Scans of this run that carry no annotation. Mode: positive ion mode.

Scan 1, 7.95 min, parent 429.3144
89.0607:34 109.1013:10 133.0879:66 134.0897:9 171.1349:13 177.1158:20 267.2644:11 311.2958:100 312.2991:18 429.3126:9

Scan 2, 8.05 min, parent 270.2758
133.0632:54 222.0427:68 223.1882:100 227.1982:70

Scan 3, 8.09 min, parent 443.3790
167.1856:9 184.9478:8 265.2615:10 270.2445:10 309.2812:11 311.2971:100 364.3059:9 399.3511:9 405.3648:12 443.3783:8

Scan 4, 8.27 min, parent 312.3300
85.0996:4 95.0900:3 123.1167:3 137.1390:4 216.0940:3 218.9238:5 270.2764:3 279.2268:6 294.7240:5 312.3261:100

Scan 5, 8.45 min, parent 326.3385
83.0883:5 111.0833:4 177.1093:5 186.2338:5 275.0561:3 284.2605:7 284.2953:100 285.2663:2 285.2986:19 326.3424:26

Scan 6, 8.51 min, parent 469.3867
165.0901:2 217.1223:3 229.2040:2 255.2328:4 405.2607:2 464.0483:2 466.5368:10 467.3317:24 467.5434:7 469.3895:100

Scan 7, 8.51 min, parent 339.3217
97.0644:83 100.0793:51 111.1159:52 121.1026:48 135.1161:71 139.1472:51 153.1294:60 278.1787:46 303.3029:48 321.3150:100

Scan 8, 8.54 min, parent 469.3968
163.0298:18 229.1553:13 268.8177:11 449.3960:13 466.3438:14 466.5302:71 467.2772:15 467.3310:22 467.3822:18 467.5367:100

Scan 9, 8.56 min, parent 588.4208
89.0610:6 117.0902:5 131.0727:5 199.1699:6 227.2005:100 228.2057:15 255.2342:11 345.3499:7 585.4344:26 586.4317:12

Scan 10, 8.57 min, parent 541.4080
87.0460:14 117.0895:2 171.1434:3 233.1721:5 282.2777:7 311.2974:4 339.1744:3 538.5430:3 539.4354:3 541.4048:100

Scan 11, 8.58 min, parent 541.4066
161.1293:5 199.1672:5 204.1562:5 227.2000:21 229.2052:5 257.1349:7 283.2689:5 300.3117:4 303.3073:5 541.4095:100

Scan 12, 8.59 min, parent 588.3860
117.0899:9 133.0886:10 199.1733:13 227.2005:100 228.2051:7 255.2364:6 585.4018:5 585.9097:9 586.4138:11 588.3840:80

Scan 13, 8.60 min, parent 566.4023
177.1149:8 199.1351:6 199.1668:5 227.2005:100 228.2042:23 255.2301:6 282.2780:8 283.2623:9 309.2807:5 309.3295:4

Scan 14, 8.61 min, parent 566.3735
89.0591:9 133.0857:14 199.1393:5 227.2013:100 228.2024:18 282.2800:7 283.2667:7 310.3142:8 563.8935:5 566.3724:63

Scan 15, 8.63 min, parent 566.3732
199.1698:12 227.2006:48 228.2027:7 255.2276:4 282.2797:9 283.2654:12 310.3125:12 312.3120:4 564.3947:5 566.3746:100

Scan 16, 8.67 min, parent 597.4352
87.0420:1 115.1114:2 173.1517:2 227.2004:2 228.2064:1 311.3119:2 339.3245:2 577.4719:2 595.4921:1 597.4346:100

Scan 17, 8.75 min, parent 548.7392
89.0634:15 117.0923:61 118.0936:15 175.1324:30 199.1732:34 227.1996:60 291.2245:16 311.2969:100 545.4084:18 546.8941:21

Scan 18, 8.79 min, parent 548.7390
108.0854:20 117.0903:100 137.1069:21 146.1121:25 157.1257:18 171.1342:13 175.1333:62 233.1793:37 255.2292:16 291.2164:19

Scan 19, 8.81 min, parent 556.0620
87.0443:25 117.0884:75 175.1353:30 186.1216:31 215.1475:38 227.2000:24 244.1640:29 283.2701:16 553.4105:100 554.4176:45

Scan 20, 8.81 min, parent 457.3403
95.0819:7 96.0934:7 133.0806:9 227.2030:25 228.2123:8 311.2879:6 415.2548:6 455.3526:7 455.4078:7 457.3455:100

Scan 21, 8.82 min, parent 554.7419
81.0321:12 99.0787:10 117.0901:100 175.1339:12 186.1241:15 196.2193:9 215.1466:23 227.1974:25 233.1745:19 349.2615:10

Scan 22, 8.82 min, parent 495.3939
89.0596:6 98.9848:100 116.9940:10 133.0855:9 267.1824:10 283.2633:7 284.2740:6 435.3634:9 457.3548:7 493.3669:7

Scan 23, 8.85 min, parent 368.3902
127.1108:4 175.1445:3 183.1843:6 200.2022:15 254.2854:3 270.2885:4 331.2927:6 366.3574:4 366.3969:5 368.3924:100

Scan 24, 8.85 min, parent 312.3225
97.1045:11 213.0958:3 295.1318:3 312.3252:100

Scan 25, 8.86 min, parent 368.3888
112.0718:6 124.1101:6 172.1708:11 177.1643:4 185.1764:5 200.1980:4 242.2508:7 285.0135:6 348.2187:5 368.3927:100

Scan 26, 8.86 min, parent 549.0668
108.0846:11 117.0913:100 146.1124:23 175.1333:73 233.1755:56 255.2150:10 282.2760:11 291.2193:16 311.2935:28 425.3162:11

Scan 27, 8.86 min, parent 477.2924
85.1018:3 98.9838:100 100.9894:2 116.9950:8 267.1708:10 268.1767:4 309.1082:4 365.1707:3 435.3624:17 436.3702:5

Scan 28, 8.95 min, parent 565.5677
117.0912:19 175.1321:24 233.1762:12 281.2944:17 282.2771:52 283.2765:14 299.3064:14 309.3289:13 310.3127:68 565.5704:100

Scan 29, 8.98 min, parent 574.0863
81.0302:15 117.0907:100 146.1102:16 175.1333:80 186.1236:84 215.1477:49 233.1753:57 291.2133:25 571.4193:65 572.4258:27

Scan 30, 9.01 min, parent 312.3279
97.1003:8 99.1186:7 129.0340:9 213.0596:5 239.1325:5 270.2926:13 272.2871:10 309.3065:7 310.3095:19 312.3303:100

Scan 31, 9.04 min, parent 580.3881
89.0581:15 117.0920:12 186.1255:13 227.2002:19 255.2299:24 282.2830:13 283.2711:9 310.3051:9 380.2496:9 580.3877:100

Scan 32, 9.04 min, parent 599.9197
87.0422:33 115.1139:28 117.0905:24 133.0859:31 145.0855:25 227.2000:100 228.2095:27 255.2327:85 597.4767:27 599.9276:44

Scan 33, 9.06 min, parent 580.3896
81.0309:15 117.0927:28 175.1309:20 177.1156:9 227.1983:38 255.2360:46 256.2337:13 282.2812:14 324.2910:14 580.3881:100

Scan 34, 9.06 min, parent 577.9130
81.0308:33 117.0904:100 146.1105:30 175.1327:70 186.1264:65 215.1474:42 233.1725:30 244.1642:34 575.3683:42 576.4077:23

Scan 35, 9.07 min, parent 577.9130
81.0283:25 117.0902:100 175.1326:50 186.1239:45 215.1446:60 227.1999:33 234.1745:36 245.1703:31 255.2365:55 575.4086:54

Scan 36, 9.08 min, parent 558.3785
87.0416:32 124.0879:15 146.1147:15 227.2029:18 255.2310:47 256.2330:14 377.2660:14 503.3304:20 555.3932:17 558.3715:100

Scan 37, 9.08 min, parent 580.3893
87.0443:9 117.0898:18 186.1263:14 227.2047:17 255.2323:12 310.3095:16 323.3093:10 578.3950:9 578.4285:10 580.3884:100

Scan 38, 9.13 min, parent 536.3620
87.0438:15 175.1418:13 198.9118:12 216.9234:12 227.1959:11 281.2964:18 282.2781:100 283.2831:15 299.3053:22 536.3661:26

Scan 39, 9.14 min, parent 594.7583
87.0435:38 117.0919:100 146.1118:17 175.1317:44 215.1466:36 233.1740:25 244.1798:14 291.2201:13 310.3106:33 311.2957:28

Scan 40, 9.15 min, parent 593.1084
117.0918:61 175.1334:100 186.1238:58 204.1550:33 215.1443:56 233.1754:36 310.3098:52 311.2955:69 589.5612:25 591.3769:23

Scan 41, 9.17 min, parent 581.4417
95.0843:2 118.0931:2 255.2353:6 283.2582:2 367.3669:2 565.4402:2 579.2324:2 579.2669:2 579.5384:4 581.4382:100

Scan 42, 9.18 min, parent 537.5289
180.9049:12 198.9117:35 281.2970:18 282.2782:100 283.2775:20 299.3144:9 371.1113:8 431.2060:9 535.3181:8 537.5342:43

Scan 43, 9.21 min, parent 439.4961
85.1006:6 87.0445:4 98.9843:100 100.9893:9 116.9962:6 167.0822:4 321.0619:5 335.3375:5 437.2144:6 437.3852:4

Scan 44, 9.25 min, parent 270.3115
85.1012:7 126.0884:5 158.1519:7 172.8919:4 177.1507:4 182.1145:3 251.1680:4 270.3154:100

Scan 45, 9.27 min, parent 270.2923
85.1011:100 99.1185:62 104.0244:29 200.0896:42 225.0705:35 268.0553:48

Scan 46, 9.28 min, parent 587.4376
101.0954:21 108.0848:32 115.0763:15 117.0902:76 118.0957:10 137.1073:13 171.1412:15 175.1325:100 233.1765:63 309.2746:15

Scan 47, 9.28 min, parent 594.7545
81.0307:29 87.0441:18 117.0902:100 175.1318:26 186.1223:22 215.1478:29 227.2029:18 233.1699:28 310.3050:20 311.2966:23

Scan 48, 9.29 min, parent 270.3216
84.8702:65 156.0137:100 165.1252:65 226.2475:85

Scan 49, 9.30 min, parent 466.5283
89.0595:5 109.1017:5 115.0641:4 225.0429:4 227.2017:4 243.2292:4 282.2795:4 283.1700:7 400.0124:5 466.5352:100

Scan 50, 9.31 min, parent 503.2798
89.0592:7 134.0296:6 181.0968:8 260.0832:9 353.2458:9 455.1138:6 456.4078:5 457.2703:14 501.3394:16 503.2791:100

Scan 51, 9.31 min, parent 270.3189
85.0661:3 85.1024:7 252.2303:7 268.2600:2 270.3168:100

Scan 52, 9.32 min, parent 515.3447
84.0450:88 98.9842:77 116.9965:61 190.9024:60 267.1668:63 283.2618:73 367.1481:35 390.7104:56 512.3880:100 512.5026:67

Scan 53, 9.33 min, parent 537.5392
87.0441:20 117.0907:16 198.9059:23 200.1233:14 281.2921:28 282.2784:100 283.2746:15 299.3088:14 371.1057:13 537.5356:93

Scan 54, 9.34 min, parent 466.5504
239.1431:100 239.2501:56 297.0854:46 299.0869:51 423.3269:54 450.5112:78 463.4017:56 464.2572:54 464.5258:51

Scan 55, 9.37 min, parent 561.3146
87.0426:11 124.0856:14 281.2964:13 282.2800:50 299.3066:18 310.3079:55 500.3443:11 515.3232:16 559.3794:100 561.3187:96

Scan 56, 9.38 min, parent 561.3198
124.0854:42 175.1373:16 282.2811:100 299.3002:33 309.3326:16 310.3076:81 311.3170:15 559.3820:94 559.5100:21 561.3245:96

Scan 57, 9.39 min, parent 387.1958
121.1052:10 123.1181:8 227.0163:7 324.3404:7 338.3171:8 341.1880:14 342.2006:9 385.2094:8 385.3498:8 387.1998:100

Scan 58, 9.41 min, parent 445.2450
98.9829:6 149.0219:7 177.1100:7 212.1538:7 268.0015:8 342.0205:5 399.2314:7 429.0770:7 443.3356:42 445.2448:100

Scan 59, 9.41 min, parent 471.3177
98.9857:78 115.1126:59 140.1002:78 214.2463:52 416.3896:54 423.3523:93 429.3465:61 468.2581:67 468.4174:100 469.2333:98

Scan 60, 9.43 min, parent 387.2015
151.0781:5 169.0351:7 289.1727:7 339.3340:5 371.2384:6 385.2249:13 385.2574:14 385.3114:7 385.3421:9 387.1959:100

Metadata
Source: Homo sapiens
Instrument: maXis
Study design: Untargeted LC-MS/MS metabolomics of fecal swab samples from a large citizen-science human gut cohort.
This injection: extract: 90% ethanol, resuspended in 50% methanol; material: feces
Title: AmericanGut3K dataset
